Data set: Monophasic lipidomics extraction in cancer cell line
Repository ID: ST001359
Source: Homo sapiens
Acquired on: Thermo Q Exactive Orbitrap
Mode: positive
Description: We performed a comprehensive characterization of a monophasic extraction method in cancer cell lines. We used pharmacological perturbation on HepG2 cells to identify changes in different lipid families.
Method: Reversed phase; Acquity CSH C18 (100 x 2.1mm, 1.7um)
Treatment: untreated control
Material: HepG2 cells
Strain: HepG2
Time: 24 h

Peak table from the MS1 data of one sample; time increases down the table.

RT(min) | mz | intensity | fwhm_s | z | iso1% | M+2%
10.26 | 263.2696 | 4.1e5 | 26 | 1 | 16 | -
10.26 | 480.8440 | 4.0e5 | 20 | - | - | -
10.26 | 430.8626 | 3.5e5 | 24 | - | - | -
10.26 | 670.7812 | 3.5e5 | 9 | - | - | -
10.27 | 572.8041 | 4.8e5 | 20 | - | - | -
10.27 | 392.9430 | 3.9e5 | 26 | - | - | -
10.27 | 360.8843 | 3.5e5 | 20 | - | - | -
10.27 | 249.2539 | 2.5e5 | 22 | - | - | -
10.27 | 790.7383 | 2.4e5 | 9 | - | - | -
10.28 | 636.5576 | 3.0e6 | 5 | 1 | 44 | -
10.28 | 866.6645 | 2.1e6 | 6 | 1 | 56 | 16
10.28 | 641.5128 | 1.6e6 | 5 | 1 | 46 | 10
10.28 | 474.8266 | 7.2e5 | 25 | - | - | -
10.28 | 413.2668 | 4.4e5 | 27 | 1 | 25 | -
10.28 | 657.4867 | 2.6e5 | 5 | 1 | 44 | -
10.28 | 618.5834 | 2.5e5 | 5 | 1 | 38 | -
10.28 | 812.7243 | 2.4e5 | 9 | - | - | -
10.28 | 398.8408 | 2.4e5 | 19 | - | - | -
10.28 | 414.9251 | 2.4e5 | 25 | - | - | -
10.28 | 706.6360 | 2.3e5 | 6 | 1 | 49 | -
10.28 | 714.7453 | 2.2e5 | 10 | - | - | -
10.28 | 808.5822 | 2.1e5 | 7 | 1 | 52 | -
10.29 | 548.5051 | 1.9e6 | 4 | 1 | 39 | 8
10.29 | 796.6682 | 1.8e6 | 4 | 1 | 51 | 15
10.29 | 382.8663 | 1.6e6 | 23 | - | - | -
10.29 | 301.1413 | 1.5e6 | 37 | 1 | 18 | -
10.29 | 262.9073 | 1.2e6 | 23 | - | - | -
10.29 | 600.8032 | 6.2e5 | 20 | - | - | -
10.29 | 692.7629 | 3.1e5 | 21 | - | - | -
10.29 | 823.6668 | 2.8e5 | 5 | - | - | -
10.29 | 778.6541 | 2.5e5 | 4 | 1 | 62 | -
10.29 | 395.8940 | 2.3e5 | 26 | - | - | -
10.30 | 840.6479 | 2.0e6 | 5 | 1 | 54 | -
10.30 | 828.6928 | 1.6e6 | 4 | 1 | 46 | 16
10.30 | 502.8257 | 4.9e5 | 11 | - | - | -
10.30 | 496.8076 | 4.1e5 | 18 | - | - | -
10.30 | 594.7860 | 4.1e5 | 19 | - | - | -
10.30 | 373.9120 | 3.9e5 | 27 | - | - | -
10.30 | 610.5782 | 3.8e5 | 5 | 1 | 40 | -
10.30 | 622.7850 | 3.3e5 | 11 | - | - | -
10.30 | 354.8672 | 3.0e5 | 25 | - | - | -
10.30 | 592.5674 | 2.8e5 | 5 | 1 | 37 | -
10.30 | 616.7686 | 2.5e5 | 18 | - | - | -
10.31 | 798.6027 | 2.3e6 | 5 | 1 | 49 | 14
10.31 | 667.5285 | 1.3e6 | 5 | 1 | 44 | 11
10.31 | 836.6170 | 6.6e5 | 4 | 1 | 47 | -
10.31 | 820.5824 | 5.8e5 | 5 | 1 | 48 | -
10.31 | 683.5025 | 2.4e5 | 5 | 1 | 46 | -
10.31 | 335.9925 | 2.2e5 | 28 | - | - | -
10.32 | 780.5918 | 2.6e6 | 5 | 1 | 48 | 12
10.32 | 770.6519 | 2.3e6 | 4 | 1 | 48 | 12
10.32 | 632.5990 | 1.3e6 | 4 | 1 | 40 | -
10.32 | 730.5760 | 6.7e5 | 6 | 1 | 52 | 10
10.32 | 802.5742 | 5.4e5 | 5 | 1 | 50 | 17
10.32 | 806.6068 | 4.2e5 | 5 | 1 | 44 | -
10.32 | 793.6373 | 4.0e5 | 9 | - | - | -
10.32 | 752.6415 | 3.6e5 | 4 | 1 | 51 | -
10.32 | 752.5667 | 2.7e5 | 42 | - | - | -
10.32 | 732.6506 | 2.6e5 | 3 | - | - | -
10.32 | 733.7198 | 2.2e5 | 4 | - | - | -
10.33 | 775.6702 | 4.2e6 | 5 | 1 | 50 | 13
10.33 | 662.5728 | 3.3e6 | 5 | 1 | 46 | 12
10.33 | 719.7037 | 5.7e5 | 3 | 1 | 40 | -
10.33 | 614.5883 | 4.0e5 | 5 | 1 | 36 | -
10.35 | 994.7161 | 4.9e6 | 4 | 1 | 65 | 21
10.35 | 758.2223 | 2.7e6 | 5 | 1 | 75 | 54
10.35 | 1114.6761 | 8.8e5 | 3 | 1 | 64 | 23
10.35 | 688.5872 | 8.4e5 | 5 | 1 | 52 | -
10.35 | 810.6028 | 8.1e5 | 5 | 1 | 45 | -
10.35 | 606.5830 | 5.6e5 | 5 | - | - | -
10.35 | 955.6237 | 2.6e6 | 5 | 1 | 48 | 13
10.35 | 1053.6007 | 1.3e6 | 7 | 1 | 60 | 16
10.35 | 1173.5626 | 9.5e5 | 4 | 1 | 50 | 14
10.35 | 954.7212 | 8.4e5 | 4 | 1 | 77 | -
10.35 | 1047.5857 | 7.0e5 | 6 | 1 | 64 | -
10.35 | 1145.5601 | 6.3e5 | 7 | 1 | 51 | -
10.35 | 1167.5453 | 4.4e5 | 4 | 1 | 53 | -
10.35 | 1075.5829 | 4.4e5 | 6 | 1 | 61 | -
10.35 | 941.6239 | 3.6e5 | 3 | 2 | 104 | -
10.35 | 748.5871 | 3.3e5 | 10 | 1 | 27 | -
10.35 | 648.6285 | 2.5e5 | 4 | - | - | -
10.35 | 862.6633 | 2.4e5 | 4 | - | - | -
10.35 | 1069.5699 | 2.3e5 | 4 | - | - | -
10.35 | 863.6711 | 2.2e5 | 5 | - | - | -
10.35 | 1189.5270 | 2.1e5 | 5 | - | - | -
10.35 | 952.6194 | 2.1e5 | 3 | 2 | 110 | -
10.37 | 949.6135 | 2.9e5 | 4 | 1 | 74 | -
10.37 | 426.3191 | 2.9e5 | 4 | 2 | 56 | -
10.37 | 893.1384 | 2.3e5 | 2 | - | - | -
10.37 | 1012.5957 | 2.2e5 | 2 | - | - | -
10.37 | 1001.6014 | 2.1e5 | 3 | - | - | -
10.37 | 1066.5569 | 2.1e5 | 4 | - | - | -
10.38 | 1151.5780 | 1.1e6 | 7 | 1 | 44 | -
10.38 | 881.6423 | 4.3e5 | 4 | 2 | 86 | -
10.38 | 475.3078 | 3.7e5 | 5 | 2 | 67 | -
10.38 | 991.1199 | 3.2e5 | 3 | - | - | -
10.39 | 832.6576 | 6.0e5 | 5 | 1 | 51 | -
10.39 | 815.2913 | 5.5e5 | 5 | 3 | 103 | -
10.39 | 871.7400 | 5.1e5 | 4 | 1 | 64 | -
10.39 | 812.6144 | 5.1e5 | 11 | - | - | -
10.39 | 582.5826 | 3.6e5 | 6 | 1 | 43 | -
10.39 | 936.6040 | 3.1e5 | 11 | - | - | -
10.39 | 945.1377 | 2.2e5 | 4 | - | - | -
10.40 | 851.6388 | 1.4e6 | 5 | 1 | 44 | -
10.40 | 813.0759 | 8.8e5 | 6 | 1 | 54 | -
10.40 | 795.6743 | 2.5e5 | 4 | - | - | -
10.41 | 968.6996 | 5.8e6 | 5 | 1 | 62 | 20
10.41 | 928.7079 | 1.2e6 | 4 | 1 | 53 | -
10.41 | 838.6280 | 8.0e5 | 8 | 1 | 65 | -
10.41 | 1002.7414 | 5.6e5 | 4 | - | - | -
10.41 | 631.6228 | 4.1e5 | 14 | 1 | 27 | -
10.41 | 622.6130 | 2.8e5 | 6 | 1 | 60 | -
10.41 | 1138.7822 | 2.6e5 | 3 | - | - | -
10.41 | 819.6924 | 2.1e5 | 6 | 1 | 57 | -
10.42 | 1088.6616 | 8.1e5 | 5 | 1 | 54 | -
10.42 | 864.6391 | 6.5e5 | 7 | 1 | 54 | -
10.42 | 714.6053 | 5.2e5 | 5 | 1 | 51 | -
10.42 | 826.6288 | 4.8e5 | 8 | - | - | -
10.42 | 984.6741 | 3.5e5 | 4 | - | - | -
10.42 | 438.3797 | 2.9e5 | 88 | - | - | -
10.42 | 978.7492 | 2.5e5 | 4 | - | - | -
10.42 | 845.7137 | 2.2e5 | 3 | - | - | -
10.42 | 1004.7565 | 2.1e5 | 5 | - | - | -
10.43 | 907.6274 | 4.1e6 | 6 | 1 | 53 | 17
10.43 | 1160.0024 | 3.6e6 | 4 | 1 | 83 | 31
10.43 | 1027.5860 | 8.4e5 | 6 | 1 | 57 | 21
10.43 | 711.4534 | 7.6e5 | 6 | 1 | 30 | -
10.43 | 1125.5623 | 7.1e5 | 6 | 1 | 53 | -
10.43 | 604.6040 | 5.9e5 | 8 | 1 | 37 | -
10.43 | 1147.5443 | 5.8e5 | 6 | 1 | 53 | -
10.43 | 774.6014 | 3.6e5 | 11 | - | - | -
10.43 | 556.4422 | 2.1e5 | 86 | - | - | -
10.44 | 607.4698 | 1.5e6 | 5 | 1 | 37 | -
10.44 | 929.6082 | 1.2e6 | 6 | 1 | 63 | 27
10.44 | 569.5137 | 9.5e5 | 4 | 1 | 36 | -
10.44 | 1021.5716 | 4.7e5 | 7 | 1 | 63 | -
10.44 | 1119.5467 | 3.8e5 | 6 | 1 | 50 | -
10.44 | 732.5902 | 2.8e5 | 5 | - | - | -
10.44 | 1024.7235 | 2.7e5 | 3 | - | - | -
10.44 | 870.6237 | 2.3e5 | 31 | 1 | 85 | -
10.44 | 1155.0474 | 2.1e5 | 3 | - | - | -
10.44 | 628.5874 | 2.1e5 | 4 | - | - | -
10.46 | 839.6994 | 2.2e6 | 7 | 1 | 56 | 16
10.46 | 892.6772 | 8.9e5 | 6 | 1 | 55 | 17
10.46 | 874.6320 | 8.6e5 | 5 | 1 | 64 | 18
10.46 | 656.6174 | 5.5e5 | 5 | 1 | 49 | -
10.46 | 650.5730 | 4.4e5 | 6 | 1 | 41 | -
10.46 | 1181.0651 | 4.2e5 | 4 | 1 | 87 | -
10.46 | 786.6389 | 4.1e5 | 6 | - | - | -
10.46 | 1141.5265 | 3.6e5 | 4 | 1 | 42 | -
10.48 | 990.7447 | 1.9e6 | 5 | 1 | 65 | 20
10.48 | 1012.7258 | 8.1e5 | 5 | 1 | 59 | -
10.48 | 708.5884 | 7.4e5 | 5 | 1 | 43 | -
10.48 | 680.4808 | 3.5e5 | 12 | - | - | -
10.48 | 274.2741 | 2.7e5 | 8 | - | - | -
10.49 | 633.4855 | 5.2e6 | 6 | 1 | 40 | 10
10.49 | 808.6659 | 4.2e6 | 5 | - | - | -
10.49 | 662.5719 | 3.8e6 | 5 | 1 | 47 | 11
10.49 | 391.2847 | 3.3e6 | 180 | 1 | 26 | 5
10.49 | 737.4707 | 3.0e6 | 6 | 1 | 42 | 10
10.49 | 595.5306 | 3.0e6 | 5 | 1 | 45 | 10
10.49 | 667.5274 | 1.2e6 | 5 | 1 | 40 | 13
10.49 | 626.5715 | 9.7e5 | 5 | 1 | 52 | -
10.49 | 968.6176 | 7.9e5 | 5 | 1 | 57 | 18
10.49 | 857.4276 | 7.7e5 | 6 | 1 | 37 | -
10.49 | 646.6136 | 7.5e5 | 5 | 1 | 39 | -
10.49 | 653.5845 | 6.2e5 | 7 | - | - | -
10.49 | 829.4308 | 6.1e5 | 5 | 1 | 36 | -
10.49 | 949.3899 | 5.4e5 | 6 | 1 | 49 | -
10.49 | 664.6226 | 4.4e5 | 5 | 1 | 39 | -
10.49 | 851.4105 | 2.9e5 | 4 | - | - | -
10.49 | 1060.5760 | 2.9e5 | 3 | - | - | -
10.49 | 742.6202 | 2.6e5 | 6 | 1 | 49 | -
10.49 | 666.6387 | 2.4e5 | 5 | - | - | -
10.49 | 731.4529 | 2.4e5 | 5 | - | - | -
10.49 | 698.5948 | 2.1e5 | 5 | 1 | 44 | -
10.49 | 1088.5755 | 2.1e5 | 4 | - | - | -
10.50 | 824.6165 | 3.0e6 | 5 | 1 | 55 | -
10.50 | 654.6045 | 1.3e6 | 6 | 1 | 51 | -
10.50 | 688.5869 | 7.3e5 | 6 | 1 | 50 | -
10.50 | 927.4067 | 6.1e5 | 6 | 1 | 44 | -
10.50 | 846.5964 | 5.4e5 | 4 | 1 | 54 | -
10.50 | 820.6591 | 5.3e5 | 7 | 1 | 58 | -
10.50 | 668.6183 | 4.8e5 | 7 | 1 | 49 | -
10.50 | 696.6507 | 4.5e5 | 7 | 1 | 56 | -
10.50 | 300.1447 | 4.4e5 | 8 | - | - | -
10.50 | 756.5901 | 3.0e5 | 5 | 1 | 52 | -
10.50 | 1182.7926 | 2.9e5 | 4 | 1 | 64 | -
10.50 | 693.5447 | 2.3e5 | 7 | 1 | 57 | -
10.50 | 920.6364 | 2.2e5 | 9 | - | - | -
10.50 | 1047.3659 | 2.2e5 | 5 | - | - | -
10.50 | 1069.3479 | 2.1e5 | 5 | - | - | -
10.52 | 800.6611 | 3.0e6 | 5 | 1 | 44 | 13
10.52 | 682.6347 | 1.5e6 | 8 | 1 | 51 | 13
10.52 | 964.7300 | 7.1e5 | 4 | 1 | 52 | 21
10.52 | 955.4042 | 2.2e5 | 6 | 1 | 51 | -
10.52 | 798.6016 | 2.6e6 | 4 | 1 | 52 | -
10.52 | 822.6426 | 2.1e6 | 4 | 1 | 55 | -
10.52 | 478.3900 | 1.8e6 | 87 | 1 | 30 | -
10.52 | 665.5829 | 1.5e6 | 6 | 1 | 21 | -
